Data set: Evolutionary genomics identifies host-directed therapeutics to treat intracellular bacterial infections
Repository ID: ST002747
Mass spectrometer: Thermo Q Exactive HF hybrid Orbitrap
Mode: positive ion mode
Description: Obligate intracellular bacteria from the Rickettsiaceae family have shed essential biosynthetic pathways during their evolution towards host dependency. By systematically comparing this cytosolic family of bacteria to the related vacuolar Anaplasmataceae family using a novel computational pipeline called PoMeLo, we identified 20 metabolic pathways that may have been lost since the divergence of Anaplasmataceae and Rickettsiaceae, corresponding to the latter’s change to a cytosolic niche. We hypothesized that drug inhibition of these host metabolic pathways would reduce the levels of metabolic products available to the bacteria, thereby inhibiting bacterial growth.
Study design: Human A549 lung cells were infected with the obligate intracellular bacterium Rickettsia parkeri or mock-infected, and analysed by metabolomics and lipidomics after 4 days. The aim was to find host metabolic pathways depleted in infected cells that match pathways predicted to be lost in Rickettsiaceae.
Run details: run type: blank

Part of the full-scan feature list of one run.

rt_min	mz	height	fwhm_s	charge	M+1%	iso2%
3.57	725.3246	1.2e5	2	-	-	-
3.57	809.4182	1.1e5	2	-	-	-
3.57	753.3556	8.2e4	2	-	-	-
3.57	370.3316	1.3e5	3	-	-	-
3.57	457.4362	8.4e4	5	-	-	-
3.58	415.3895	9.4e4	3	-	-	-
3.59	655.2825	1.6e5	2	1	41	-
3.60	496.8768	1.3e5	2	2	70	-
3.60	384.3836	8.1e4	3	-	-	-
3.60	683.3144	7.7e4	2	-	-	-
3.61	474.8636	1.1e5	2	2	54	-
3.61	596.5618	9.2e4	7	-	-	-
3.61	699.3085	1.4e5	2	1	31	-
3.61	704.2640	8.9e4	2	-	-	-
3.62	251.1855	8.3e4	70	-	-	-
3.62	634.2220	8.7e4	2	-	-	-
3.62	896.6413	8.2e4	3	2	107	-
3.63	356.3522	1.4e5	3	1	29	-
3.63	657.2981	1.0e5	2	-	-	-
3.63	662.2539	9.6e4	2	-	-	-
3.64	312.3260	2.6e5	3	1	26	-
3.64	693.5310	2.5e5	3	2	63	-
3.64	548.4683	1.1e5	3	-	-	-
3.64	562.4831	1.1e5	2	-	-	-
3.66	471.4523	1.7e5	3	1	26	-
3.66	485.4680	1.6e5	3	1	33	-
3.66	384.3472	2.5e5	3	1	29	-
3.66	542.4216	1.8e5	2	1	40	-
3.66	753.3558	1.3e5	2	1	30	-
3.66	655.2826	2.2e5	2	1	28	-
3.66	660.2382	1.3e5	2	-	-	-
3.66	583.4474	8.4e4	2	-	-	-
3.67	739.3764	7.9e4	2	-	-	-
3.67	746.2497	8.9e4	5	-	-	-
3.69	685.3308	3.4e5	3	1	29	-
3.69	713.3617	1.4e5	3	1	37	-
3.69	650.2927	8.4e4	3	-	-	-
3.70	690.2854	2.8e5	3	1	30	-
3.70	982.2437	1.4e5	2	1	39	-
3.70	987.1992	1.1e5	2	1	46	-
3.71	722.5526	1.8e5	3	2	96	-
3.71	632.4810	1.2e5	3	1	57	-
3.71	225.2094	1.1e5	31	-	-	-
3.71	440.4100	2.1e5	2	1	33	-
3.71	618.4651	1.7e5	2	1	45	-
3.72	753.3919	2.7e5	3	1	40	-
3.72	767.4078	1.9e5	3	1	31	-
3.72	697.3299	1.1e5	3	-	-	-
3.72	688.2693	4.5e5	3	1	30	-
3.72	711.3457	3.9e5	5	1	42	-
3.72	724.3406	3.9e5	3	1	30	-
3.72	710.3249	9.8e4	3	-	-	-
3.72	662.2537	8.1e4	2	-	-	-
3.73	518.3872	1.2e5	2	1	40	-
3.73	312.3260	1.5e5	3	-	-	-
3.73	701.3243	1.2e5	3	-	-	-
3.73	301.7919	9.7e4	3	-	-	-
3.73	706.2803	8.7e4	4	-	-	-
3.74	809.4190	1.0e5	3	1	48	-
3.74	739.3406	9.5e4	2	-	-	-
3.75	560.4231	2.4e5	3	1	38	-
3.75	576.4182	2.0e5	5	1	45	-
3.75	590.4337	1.8e5	3	1	42	-
3.75	504.3598	1.1e5	2	-	-	-
3.75	823.4342	9.7e4	2	-	-	-
3.75	489.3133	8.9e4	3	-	-	-
3.75	481.2840	8.9e4	4	-	-	-
3.75	546.4074	2.8e5	2	1	35	-
3.76	476.3265	9.4e4	4	-	-	-
3.77	702.2142	4.7e5	3	-	-	-
3.77	703.2147	3.4e5	3	1	71	31
3.77	751.5726	1.7e5	3	2	71	-
3.77	431.1790	1.3e5	2	-	-	-
3.77	696.3089	8.4e4	2	-	-	-
3.78	655.2826	2.6e5	2	1	27	-
3.78	660.2384	1.7e5	3	-	-	-
3.79	377.2294	1.7e5	3	-	-	-
3.79	334.1990	1.6e5	2	-	-	-
3.79	562.4028	9.5e4	6	-	-	-
3.79	396.3955	9.4e4	3	-	-	-
3.79	362.1940	7.6e4	3	-	-	-
3.79	423.2834	2.0e5	3	1	22	-
3.79	459.3548	1.5e5	3	1	28	-
3.79	548.4680	1.3e5	3	-	-	-
3.79	697.6588	1.2e5	2	1	54	-
3.79	461.3623	9.0e4	3	-	-	-
3.80	562.4838	1.1e5	3	1	29	-
3.81	713.3244	1.6e5	2	-	-	-
3.81	718.2799	1.1e5	3	-	-	-
3.83	475.0978	9.3e4	3	-	-	-
3.83	308.0437	8.8e4	2	-	-	-
3.84	536.4524	9.2e4	18	1	40	-
3.84	572.3620	1.6e5	57	-	-	-
3.84	780.5956	9.7e4	3	2	112	-
3.85	367.3570	1.4e5	2	-	-	-
3.85	557.4433	9.4e4	4	-	-	-
3.85	440.4100	9.1e4	3	-	-	-
3.85	681.4950	8.2e4	2	-	-	-
3.85	754.6425	1.7e5	3	1	43	-
3.85	301.7924	1.1e5	3	-	-	-
3.85	335.1254	8.2e4	55	-	-	-
3.86	996.2594	1.7e5	2	1	42	-
3.86	1001.2146	1.0e5	3	1	49	-
3.87	1024.2899	8.1e4	2	-	-	-
3.88	697.3296	7.9e4	2	-	-	-
3.88	513.4141	1.8e5	3	1	32	-
3.88	536.4880	1.5e5	2	1	36	-
3.88	491.4306	1.1e5	2	-	-	-
3.89	442.4255	1.3e5	3	1	28	-
3.89	652.5877	9.0e4	4	1	55	-
3.89	533.4544	1.1e5	4	-	-	-
3.89	1006.6616	8.4e4	3	1	69	-
3.90	454.4257	5.0e5	3	1	27	-
3.90	488.3935	9.1e4	2	-	-	-
3.90	810.1170	8.8e4	3	2	50	-
3.90	528.4986	8.8e4	4	1	42	-
3.90	569.5259	7.9e4	4	-	-	-
3.90	261.1310	1.1e5	59	-	-	-
3.91	521.4398	1.9e5	14	-	-	-
3.92	464.3739	4.2e5	16	1	33	9
3.92	442.3012	3.7e5	13	-	-	-
3.92	420.3195	2.1e5	16	-	-	-
3.92	534.4527	1.3e5	7	-	-	-
3.92	406.3893	1.2e5	10	-	-	-
3.92	575.4783	8.0e4	4	-	-	-
3.92	469.3867	1.9e5	3	1	28	-
3.92	492.4616	1.3e5	3	1	45	-
3.92	534.5091	1.2e5	3	1	44	-
3.93	447.4044	1.2e5	3	-	-	-
3.93	301.7918	8.0e4	4	-	-	-
3.94	585.2407	1.6e5	3	1	27	-
3.94	753.3558	1.4e5	2	1	35	-
3.94	837.4499	1.3e5	2	1	34	-
3.94	823.4343	1.3e5	2	1	54	-
3.94	683.3139	2.3e5	3	-	-	-
3.94	454.4621	1.6e5	3	1	34	-
3.94	437.4354	1.3e5	3	-	-	-
3.94	688.2691	1.2e5	2	1	38	-
3.94	457.2717	1.0e5	11	-	-	-
3.94	711.3454	9.1e4	3	-	-	-
3.95	507.4243	2.1e5	16	1	21	-
3.95	655.2824	1.6e5	2	1	30	-
3.96	660.2383	1.5e5	2	1	23	-
3.96	406.3293	1.6e5	3	1	38	-
3.96	403.3780	9.8e4	3	-	-	-
3.96	656.5095	1.1e5	8	1	46	-
3.96	661.4653	8.2e4	9	-	-	-
3.97	520.4366	5.5e5	16	-	-	-
3.97	420.4050	2.5e5	3	1	39	-
3.97	477.3694	1.1e5	17	-	-	-
3.98	594.4940	8.2e4	4	-	-	-
3.98	776.2947	1.0e5	5	-	-	-
3.98	685.3295	8.5e4	3	-	-	-
4.00	484.4725	1.0e5	22	-	-	-
4.00	398.3630	1.1e5	3	-	-	-
4.02	727.3404	1.9e5	2	1	30	-
4.02	683.3142	1.8e5	3	1	42	-
4.02	786.6328	1.7e5	3	1	43	-
4.02	547.5201	1.3e5	3	1	34	-
4.02	688.2694	1.3e5	2	1	30	-
4.02	711.3458	9.0e4	2	-	-	-
4.02	934.6409	4.8e5	3	1	66	21
4.02	955.5698	1.4e5	3	1	63	32
4.02	732.2958	1.0e5	3	-	-	-
4.02	301.7909	1.0e5	6	-	-	-
4.02	962.6720	8.9e4	2	1	48	-
4.02	724.3404	8.8e4	2	-	-	-
4.03	796.2636	3.1e5	4	1	27	-
4.03	939.5965	2.6e5	3	1	65	21
4.03	819.3400	2.5e5	4	1	36	-
4.03	875.4022	1.4e5	4	1	41	-
4.03	791.3082	1.2e5	3	1	33	-
4.03	832.3348	2.3e5	5	1	35	-
4.03	861.3866	2.1e5	4	1	37	-
4.03	468.4414	8.9e4	3	-	-	-
4.04	654.3354	9.4e4	3	1	36	-
4.04	301.7949	9.4e4	2	-	-	-
4.04	594.5824	1.2e5	3	1	56	-
4.04	631.2593	8.6e4	2	-	-	-
4.05	609.2773	3.6e5	3	1	33	-
4.05	1010.2756	1.6e5	2	1	40	-
4.05	781.3875	1.1e5	3	1	39	-
4.05	1015.2310	1.1e5	2	1	43	-
4.05	608.5982	1.2e5	3	1	40	-
4.06	309.1310	1.1e5	30	-	-	-
4.06	524.5042	8.9e4	4	-	-	-
4.07	662.2539	1.8e5	2	1	29	-
4.08	780.5390	1.4e5	3	1	45	-
4.08	685.3304	1.4e5	3	1	31	-
4.09	690.2851	1.1e5	3	1	37	-
4.09	485.4679	1.1e5	4	-	-	-
4.10	554.5145	8.1e4	5	-	-	-
4.10	398.3631	1.6e5	3	1	26	-
4.10	499.4839	8.6e4	3	1	52	-
4.10	443.4208	7.9e4	3	-	-	-
4.10	713.3620	4.3e5	4	1	34	-
4.11	718.3168	3.3e5	4	1	38	-
4.11	683.3140	2.4e5	3	1	28	-
4.11	741.3931	1.8e5	4	1	30	-
4.11	688.2693	1.6e5	2	1	29	-
4.11	724.3404	8.8e4	3	-	-	-
4.12	767.4079	1.6e5	4	1	34	-
4.13	781.4237	4.9e5	4	1	36	-
4.13	752.3720	5.6e5	4	1	30	-
4.13	795.4393	3.3e5	4	1	40	-
4.13	786.6329	1.7e5	3	1	48	-
4.13	806.5547	1.5e5	12	1	44	-
4.13	791.5920	1.5e5	3	-	-	-
4.13	366.3732	1.6e5	3	1	36	-
4.13	738.3564	1.1e5	4	-	-	-
4.13	729.3565	1.1e5	5	-	-	-
4.14	725.3628	1.3e5	4	1	36	-
4.14	734.3138	9.1e4	4	-	-	-
4.15	517.3451	1.5e5	4	1	38	-
4.15	768.6023	9.8e4	3	-	-	-
4.15	564.3977	9.5e4	3	-	-	-
4.15	851.4659	8.7e4	3	1	44	-
4.15	618.4654	3.6e5	3	1	37	-
4.15	604.4495	3.2e5	4	1	46	-
4.15	562.4027	1.4e5	4	-	-	-
4.15	837.4503	9.7e4	3	1	41	-
4.15	301.7951	8.9e4	2	-	-	-
4.16	578.4140	8.6e4	3	-	-	-
4.18	780.5397	1.5e5	3	1	59	-
4.19	513.4997	1.1e5	3	1	38	-
4.19	685.3303	7.8e4	3	-	-	-
4.19	412.3788	2.2e5	3	1	36	-
4.19	384.3839	1.4e5	3	-	-	-
4.19	690.2855	1.2e5	2	1	49	-
4.19	414.4309	1.1e5	3	1	29	-
4.20	499.4839	1.3e5	3	-	-	-
4.21	776.2334	2.7e5	5	1	74	60
4.21	803.2443	8.2e4	5	1	73	53
4.21	817.2601	8.5e4	6	1	82	59
4.22	546.4888	8.2e4	31	-	-	-
4.24	468.4418	1.5e5	3	1	33	-
4.24	683.3143	2.1e5	3	1	38	-
4.25	741.3560	1.0e5	3	1	38	-
4.25	301.7908	8.2e4	9	-	-	-
4.25	675.5446	2.3e5	3	1	41	-
4.25	1024.2916	1.5e5	2	1	42	16
4.25	1029.2468	1.1e5	3	1	40	-
4.26	688.2699	1.7e5	3	-	-	-
4.29	536.4812	4.3e5	3	1	36	-
4.29	522.4652	3.9e5	3	1	35	-
4.29	435.3599	1.6e5	3	1	41	-
4.30	823.5809	1.2e5	3	1	48	-
4.30	800.5924	8.0e4	3	-	-	-
4.31	587.3103	9.7e4	11	-	-	-
4.31	791.3089	9.0e4	3	1	35	-
4.31	688.4305	2.8e5	13	1	54	-
4.31	796.2638	1.2e5	3	-	-	-
4.32	675.4184	1.4e5	12	-	-	-
4.32	604.3363	1.3e5	13	-	-	-
4.32	725.3615	9.0e4	3	1	34	-
4.34	678.5078	2.7e5	4	1	37	-
4.34	701.5601	2.4e5	3	1	34	-
4.34	780.5390	1.4e5	3	-	-	-
4.34	632.3686	1.0e5	12	-	-	-
4.35	674.4153	3.2e5	12	-	-	-
4.36	684.5785	1.4e5	3	1	53	-
4.37	354.1607	9.4e4	31	-	-	-
4.38	332.2907	2.0e5	101	-	-	-
4.38	646.5778	8.4e4	7	-	-	-
4.38	567.4392	8.0e4	7	-	-	-
4.38	690.2855	7.9e4	3	-	-	-
4.38	562.4836	1.8e5	7	1	36	-
4.39	851.4662	1.2e5	3	1	49	-
4.39	645.3637	9.0e4	10	-	-	-
4.39	427.3790	8.4e4	6	-	-	-
4.39	353.1573	4.0e5	39	-	-	-
4.39	243.9418	1.2e5	107	-	-	-
4.39	781.3876	1.1e5	3	-	-	-
4.39	865.4816	9.8e4	3	1	52	-
4.39	301.7899	9.4e4	6	-	-	-
4.39	472.4364	7.9e4	10	-	-	-
4.40	809.4190	7.7e4	3	-	-	-
4.40	796.2636	1.2e5	3	-	-	-
4.40	302.1408	7.8e4	27	-	-	-
4.41	449.3608	8.5e4	4	-	-	-
4.41	791.3084	1.6e5	3	1	40	-
4.41	819.3396	8.5e4	3	-	-	-
4.42	395.3885	9.4e4	3	-	-	-
4.43	823.5804	1.2e5	3	-	-	-
4.43	800.5930	8.5e4	2	-	-	-
4.43	711.3455	2.1e5	4	-	-	-
4.43	716.3010	1.3e5	3	1	35	-
4.43	470.4205	9.8e4	10	1	49	-
4.43	752.3720	1.1e5	3	1	35	-
4.44	398.3997	9.4e4	4	-	-	-
4.44	781.5415	7.6e4	3	-	-	-
4.46	780.5379	1.2e5	3	-	-	-
4.46	684.3172	8.0e4	3	-	-	-
4.46	874.5578	2.0e5	4	1	60	24
4.46	469.3293	2.0e5	4	1	41	-
4.46	603.5097	1.6e5	8	-	-	-
4.46	548.4679	1.6e5	3	1	26	-
4.46	570.5459	1.0e5	4	1	53	-
4.46	482.4572	3.9e5	3	1	30	-
4.46	688.2696	2.0e5	3	1	32	-
4.46	534.4524	1.8e5	3	1	44	-
4.46	575.5032	1.3e5	28	-	-	-
4.46	611.5731	7.6e4	3	-	-	-
4.47	683.3142	2.8e5	3	-	-	-
4.47	1038.3069	1.3e5	3	1	46	-
4.47	447.3456	3.5e5	14	1	35	-
4.47	684.5778	1.4e5	3	1	55	-
4.47	618.2276	8.7e4	3	-	-	-
4.47	470.4567	8.3e4	3	-	-	-
4.48	1043.2618	8.5e4	3	1	53	-
4.48	613.2721	5.1e5	4	1	27	-
4.48	713.3614	1.0e5	3	-	-	-
4.49	528.4989	1.9e5	13	1	36	-
4.49	726.5050	1.3e5	4	1	44	-
4.49	354.3731	9.1e4	3	-	-	-
4.50	755.3713	1.5e5	3	1	42	-
4.50	760.3270	1.0e5	3	1	39	-
4.52	809.4183	8.3e4	3	-	-	-
4.52	711.3454	2.0e5	4	-	-	-
4.53	796.2633	8.4e4	3	-	-	-
4.53	791.3082	1.4e5	3	1	39	-
4.53	716.3005	1.4e5	3	-	-	-
4.54	752.3719	1.0e5	3	-	-	-
4.54	689.5596	1.1e5	3	1	61	-
4.54	1226.8094	9.8e4	3	1	75	49
4.55	354.1606	8.7e4	18	-	-	-
4.55	712.4861	7.9e4	3	-	-	-
4.55	412.3784	7.9e4	2	-	-	-
4.55	434.3608	1.6e5	3	1	34	-
4.55	429.4054	8.6e4	3	-	-	-
4.55	410.3479	8.4e4	39	-	-	-
4.56	496.5091	1.6e5	4	1	32	-
4.56	479.4825	8.7e4	4	-	-	-
4.58	808.5701	3.2e5	4	1	42	-
4.58	752.5203	1.6e5	4	1	40	-
4.58	301.7893	1.1e5	5	-	-	-
4.59	706.2808	8.3e4	3	-	-	-
4.59	695.3617	7.7e4	2	-	-	-
4.60	637.3083	3.1e5	3	1	43	-
4.60	686.1819	1.4e5	4	1	70	45
4.60	760.3053	9.3e4	5	1	46	-
4.60	659.2907	8.1e4	3	-	-	-
4.60	682.3660	7.9e4	3	-	-	-
4.60	582.5457	4.1e5	3	1	36	13
4.60	397.1835	2.5e5	30	-	-	-
4.60	718.3158	1.1e5	3	-	-	-
4.60	562.4503	8.2e4	3	-	-	-
4.60	796.4425	8.0e4	5	-	-	-
4.61	589.4612	5.2e5	3	1	40	-
4.61	713.3606	1.6e5	3	1	25	-
4.61	239.2250	1.5e5	26	-	-	-
4.61	766.3873	1.5e5	5	-	-	-
4.61	329.1572	1.1e5	18	-	-	-
4.61	426.3941	1.1e5	4	-	-	-
4.61	569.3638	9.5e4	3	-	-	-
4.61	434.4208	8.9e4	8	-	-	-
4.61	575.4455	8.2e4	3	-	-	-
4.61	516.4261	8.0e4	4	-	-	-
4.61	754.3946	7.8e4	3	-	-	-
4.61	741.3926	5.2e5	5	1	29	9
4.61	823.4704	4.4e5	5	1	44	17
4.61	746.3479	2.9e5	6	1	35	-
4.61	604.4965	1.8e5	3	1	42	-
4.61	481.4731	1.3e5	12	1	38	-
4.62	690.2849	2.3e5	3	1	36	-
4.62	959.5192	1.0e5	4	1	38	-
4.63	782.5484	4.0e5	4	1	60	22
4.63	796.5642	3.1e5	3	1	56	18
4.63	795.4389	1.6e5	6	-	-	-
4.63	753.3930	1.5e5	5	-	-	-
4.63	740.5012	1.2e5	3	1	43	-
4.63	712.4692	1.1e5	3	1	36	-
4.63	273.1673	9.1e4	22	-	-	-
4.63	688.2692	8.8e4	6	-	-	-
4.63	683.3141	7.8e4	4	-	-	-
4.63	852.5591	5.3e5	4	1	48	13
4.63	874.5412	3.4e5	4	1	44	-
4.63	301.7956	1.0e5	4	-	-	-
4.63	514.4105	1.0e5	4	-	-	-
4.64	570.5470	4.4e5	4	1	39	12
4.64	830.5782	2.3e5	4	1	39	-
4.64	752.3715	1.0e5	3	-	-	-
4.64	692.5226	8.1e4	9	-	-	-
4.65	711.3450	2.6e5	3	1	38	-
4.65	716.3005	1.7e5	3	1	36	-
4.65	834.5846	1.7e5	6	1	60	-
4.66	762.3438	1.3e5	4	-	-	-
4.66	757.3872	1.2e5	7	1	41	-
4.67	564.4296	3.8e5	3	1	35	-
4.67	592.4611	1.4e5	3	-	-	-
4.67	569.3850	3.8e5	3	1	34	-
4.67	309.1309	9.0e4	19	-	-	-
4.68	513.5078	2.5e5	17	-	-	-
4.68	891.2775	1.3e5	4	1	85	70
4.68	648.5240	1.1e5	3	-	-	-
4.68	850.2516	2.6e5	4	1	83	62
4.68	614.4093	2.2e5	102	-	-	-
4.68	634.5079	9.7e4	3	1	38	-
4.69	608.5617	1.2e5	4	-	-	-
4.69	1138.7561	9.9e4	3	1	78	-
